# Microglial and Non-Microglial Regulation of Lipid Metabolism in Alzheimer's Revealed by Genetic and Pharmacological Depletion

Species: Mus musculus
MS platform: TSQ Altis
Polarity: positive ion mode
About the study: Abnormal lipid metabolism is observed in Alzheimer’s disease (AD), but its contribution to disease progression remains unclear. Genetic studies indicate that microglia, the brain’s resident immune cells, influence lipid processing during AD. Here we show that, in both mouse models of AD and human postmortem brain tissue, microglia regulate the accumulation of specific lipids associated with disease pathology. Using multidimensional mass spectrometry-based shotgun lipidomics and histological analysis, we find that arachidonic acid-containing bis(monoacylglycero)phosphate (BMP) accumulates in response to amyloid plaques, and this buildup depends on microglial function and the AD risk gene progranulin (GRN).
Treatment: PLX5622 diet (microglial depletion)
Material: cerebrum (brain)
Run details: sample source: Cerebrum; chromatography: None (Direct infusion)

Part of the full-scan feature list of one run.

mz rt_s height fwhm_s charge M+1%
792.8 6 1.5e5 4 - -
779.5 8 2.3e5 7 - -
845.9 12 1.6e5 6 - -
